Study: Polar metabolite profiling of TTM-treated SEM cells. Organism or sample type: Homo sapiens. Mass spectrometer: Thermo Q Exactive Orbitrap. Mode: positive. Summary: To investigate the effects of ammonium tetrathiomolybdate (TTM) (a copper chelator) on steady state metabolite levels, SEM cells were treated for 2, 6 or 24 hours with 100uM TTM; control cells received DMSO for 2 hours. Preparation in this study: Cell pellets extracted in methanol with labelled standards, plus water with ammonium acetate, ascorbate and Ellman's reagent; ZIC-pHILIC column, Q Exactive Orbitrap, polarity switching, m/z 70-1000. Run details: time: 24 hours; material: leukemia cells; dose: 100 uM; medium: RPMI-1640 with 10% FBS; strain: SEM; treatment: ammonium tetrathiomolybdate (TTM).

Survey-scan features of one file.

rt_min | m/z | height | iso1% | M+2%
10.63 | 296.098 | 9.5e5 | - | -
10.64 | 338.109 | 1.5e6 | - | -
10.64 | 172.061 | 9.5e5 | - | -
10.66 | 278.088 | 1.7e6 | 12 | -
10.68 | 248.077 | 9.5e5 | 14 | -
10.74 | 571.001 | 9.5e5 | 24 | 13
10.76 | 508.005 | 7.0e6 | 13 | 4
10.76 | 529.972 | 1.5e6 | 27 | 20
10.84 | 74.097 | 8.1e6 | - | -
10.84 | 142.050 | 1.3e6 | - | -
10.84 | 197.093 | 8.8e5 | - | -
10.86 | 206.067 | 9.9e6 | 7 | -
10.86 | 224.077 | 4.2e6 | - | -
10.86 | 330.104 | 3.2e6 | 10 | -
10.86 | 335.059 | 3.1e6 | 11 | -
10.86 | 358.135 | 3.0e6 | 13 | -
10.86 | 277.056 | 1.1e6 | - | -
10.86 | 282.083 | 1.1e6 | 11 | -
10.86 | 261.072 | 9.9e5 | - | -
10.91 | 294.083 | 1.5e6 | 13 | -
10.91 | 405.011 | 1.4e6 | - | -
10.91 | 219.051 | 9.2e5 | - | -
10.93 | 210.062 | 3.0e6 | 7 | -
10.93 | 342.140 | 1.3e6 | - | -
10.95 | 368.120 | 2.3e6 | 16 | -
10.95 | 336.093 | 8.7e5 | - | -
10.97 | 180.051 | 1.7e6 | - | -
10.97 | 337.173 | 1.3e6 | 14 | -
10.97 | 319.064 | 1.0e6 | - | -
11.05 | 191.067 | 1.4e6 | - | -
11.11 | 258.062 | 1.3e6 | 9 | -
11.13 | 264.072 | 1.7e7 | 9 | 2
11.13 | 139.087 | 9.0e5 | - | -
11.22 | 169.098 | 3.0e6 | 9 | -
11.22 | 360.115 | 1.6e6 | 11 | -
11.22 | 365.070 | 1.6e6 | 14 | -
11.22 | 251.088 | 1.3e6 | 8 | -
11.22 | 307.067 | 1.1e6 | 12 | -
11.26 | 388.146 | 1.7e6 | 14 | -
11.34 | 237.120 | 9.0e5 | - | -
11.36 | 260.041 | 1.2e6 | 10 | -
11.59 | 278.088 | 1.1e7 | 11 | 2
11.63 | 195.026 | 1.6e6 | - | -
11.67 | 123.041 | 2.5e6 | 5 | -
11.69 | 164.067 | 1.7e6 | 13 | 15
11.85 | 117.114 | 1.3e6 | 5 | -
11.89 | 215.017 | 1.3e6 | 7 | -
11.89 | 210.062 | 9.0e5 | - | -
11.95 | 74.097 | 7.4e6 | - | -
12.08 | 74.097 | 8.0e6 | - | -
12.10 | 250.056 | 1.5e6 | 8 | -
12.12 | 180.087 | 4.8e6 | - | -
12.12 | 162.077 | 4.3e6 | - | -
12.12 | 199.108 | 4.0e6 | 10 | -
12.34 | 74.097 | 8.2e6 | - | -
12.65 | 74.097 | 9.1e6 | - | -
12.89 | 74.097 | 9.1e6 | - | -
13.03 | 155.082 | 2.4e6 | - | -
13.05 | 229.119 | 1.6e6 | - | -
13.32 | 74.097 | 9.3e6 | - | -
13.60 | 322.078 | 3.1e6 | 13 | 2
13.60 | 344.060 | 2.1e6 | 11 | 2
13.60 | 367.136 | 1.5e6 | 14 | 3
13.62 | 74.097 | 9.5e6 | - | -
13.62 | 215.103 | 1.9e6 | 9 | -
13.88 | 147.113 | 1.3e6 | 7 | -
13.90 | 155.128 | 2.7e6 | - | -
13.92 | 74.097 | 9.2e6 | - | -
13.92 | 185.093 | 1.5e6 | - | -
13.94 | 137.104 | 1.3e6 | - | -
14.18 | 74.097 | 9.1e6 | - | -
14.29 | 245.114 | 2.0e6 | 10 | -
14.33 | 74.097 | 9.3e6 | - | -
14.37 | 74.097 | 9.2e6 | - | -
14.41 | 175.120 | 5.3e7 | 6 | -
14.43 | 74.097 | 8.9e6 | - | -
14.49 | 185.128 | 1.8e7 | - | -
14.81 | 74.097 | 9.3e6 | - | -
15.58 | 74.097 | 9.2e6 | - | -
15.76 | 185.093 | 1.1e6 | - | -
15.86 | 113.071 | 1.2e7 | 6 | -
16.18 | 74.097 | 1.2e7 | 5 | -
16.22 | 144.983 | 3.0e6 | 4 | 45
16.22 | 152.048 | 9.3e5 | - | -
16.24 | 172.134 | 1.0e6 | 9 | -
16.51 | 74.097 | 1.1e7 | - | -
16.67 | 74.097 | 9.9e6 | - | -
17.15 | 74.097 | 1.1e7 | - | -
17.39 | 74.097 | 1.1e7 | - | -
17.69 | 74.097 | 9.8e6 | - | -
17.83 | 74.097 | 1.0e7 | - | -
17.93 | 74.097 | 1.1e7 | - | -
18.33 | 128.954 | 1.3e8 | - | -
18.51 | 128.958 | 2.6e6 | - | -
18.51 | 381.879 | 1.6e6 | - | -
18.51 | 128.960 | 1.4e6 | - | -
18.53 | 780.804 | 1.2e6 | 18 | -
18.54 | 592.830 | 6.4e6 | 7 | -
18.54 | 464.884 | 5.5e6 | 6 | -
18.54 | 548.867 | 3.8e6 | 9 | -
